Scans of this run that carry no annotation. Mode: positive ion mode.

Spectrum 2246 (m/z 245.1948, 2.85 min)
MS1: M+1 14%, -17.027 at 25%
ProductMz | Int. [%]
----- | -----
44.049 | 17
55.021 | 6
61.030 | 6
69.070 | 12
70.031 | 12
80.051 | 6
81.073 | 12
85.030 | 6
86.103 | 86
96.012 | 12
113.037 | 100
119.084 | 6
130.067 | 6
132.114 | 6

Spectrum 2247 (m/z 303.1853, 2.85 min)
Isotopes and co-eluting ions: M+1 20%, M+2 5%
ProductMz | Int. [%]
----- | -----
67.056 | 9
76.024 | 14
86.010 | 9
97.013 | 39
121.104 | 14
132.014 | 13
147.124 | 9
163.118 | 20
182.160 | 100
197.109 | 9
223.121 | 14
240.153 | 81
258.163 | 39
286.161 | 15

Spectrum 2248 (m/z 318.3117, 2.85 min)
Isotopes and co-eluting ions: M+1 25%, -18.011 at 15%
ProductMz | Int. [%]
----- | -----
44.051 | 25
69.072 | 50
81.064 | 25
86.099 | 50
97.009 | 25
121.106 | 25
123.026 | 25
132.083 | 25
135.119 | 50
144.080 | 25
182.164 | 50
188.078 | 75
264.282 | 50
282.296 | 100

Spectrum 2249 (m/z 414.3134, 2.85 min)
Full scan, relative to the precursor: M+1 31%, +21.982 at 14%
ProductMz | Int. [%]
----- | -----
78.871 | 16
84.045 | 33
85.038 | 33
95.086 | 16
97.006 | 16
101.080 | 16
102.057 | 16
122.973 | 16
126.948 | 16
129.071 | 16
130.058 | 82
136.070 | 49
147.079 | 100
170.054 | 33

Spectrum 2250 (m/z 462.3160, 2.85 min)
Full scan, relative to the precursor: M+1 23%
ProductMz | Int. [%]
----- | -----
44.050 | 80
69.998 | 20
73.047 | 40
86.099 | 20
88.881 | 20
136.062 | 20
147.083 | 40
184.884 | 20
213.173 | 20
223.062 | 20
260.312 | 20
341.034 | 100
359.055 | 40
429.109 | 40

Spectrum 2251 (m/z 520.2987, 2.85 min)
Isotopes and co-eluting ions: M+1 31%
ProductMz | Int. [%]
----- | -----
44.049 | 7
86.097 | 15
96.917 | 7
99.043 | 7
103.977 | 7
104.108 | 91
136.063 | 22
147.042 | 7
166.072 | 7
184.075 | 100
268.109 | 22
459.232 | 30
477.259 | 30
502.338 | 22

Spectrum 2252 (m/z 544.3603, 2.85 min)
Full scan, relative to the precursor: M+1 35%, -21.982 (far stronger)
ProductMz | Int. [%]
----- | -----
86.097 | 18
104.108 | 100
136.065 | 12
146.984 | 12
184.079 | 73
189.172 | 6
213.097 | 6
268.109 | 6
408.174 | 12
477.256 | 12
485.278 | 50
520.360 | 18
526.343 | 24
544.357 | 91

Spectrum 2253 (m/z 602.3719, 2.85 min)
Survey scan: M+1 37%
ProductMz | Int. [%]
----- | -----
58.080 | 4
93.071 | 8
104.113 | 16
105.050 | 4
109.090 | 4
119.088 | 4
135.118 | 4
184.081 | 12
262.057 | 33
315.288 | 8
485.281 | 12
544.363 | 8
584.344 | 8
602.377 | 100

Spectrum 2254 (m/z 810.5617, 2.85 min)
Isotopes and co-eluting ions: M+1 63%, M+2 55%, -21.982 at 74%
ProductMz | Int. [%]
----- | -----
51.962 | 2
60.980 | 2
184.077 | 20
185.079 | 6
262.066 | 10
339.292 | 4
341.320 | 4
374.283 | 4
419.290 | 4
584.361 | 4
602.384 | 11
602.557 | 6
625.544 | 100
654.576 | 4

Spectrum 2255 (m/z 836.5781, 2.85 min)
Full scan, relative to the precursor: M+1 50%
ProductMz | Int. [%]
----- | -----
107.071 | 1
133.101 | 1
184.079 | 3
203.187 | 1
327.245 | 1
339.316 | 1
341.320 | 2
385.290 | 1
398.280 | 2
576.536 | 2
625.551 | 6
650.548 | 2
651.563 | 100
810.556 | 2

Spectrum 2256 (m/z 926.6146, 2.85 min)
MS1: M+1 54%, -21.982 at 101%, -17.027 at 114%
ProductMz | Int. [%]
----- | -----
184.079 | 2
216.047 | 2
216.789 | 2
238.017 | 2
258.199 | 2
278.083 | 2
279.226 | 2
293.236 | 2
341.315 | 5
371.303 | 5
649.541 | 100
651.567 | 91
836.589 | 11
909.597 | 5

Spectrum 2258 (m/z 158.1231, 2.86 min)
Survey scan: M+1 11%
ProductMz | Int. [%]
----- | -----
41.044 | 25
44.052 | 21
44.967 | 21
51.036 | 21
56.073 | 21
69.074 | 50
70.075 | 25
77.043 | 50
86.099 | 50
103.055 | 25
104.013 | 25
114.078 | 25
130.071 | 100
131.068 | 25

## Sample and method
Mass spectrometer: ABI Sciex 6600 TripleTOF
Run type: pooled QC
Sample: sample source: MCF-7 cell; treatment: quality control; material: Breast cancer cells; chromatography: Reversed phase; ACQUITY UPLC BEH Amide (100 x 2.1mm,1.7um)
Data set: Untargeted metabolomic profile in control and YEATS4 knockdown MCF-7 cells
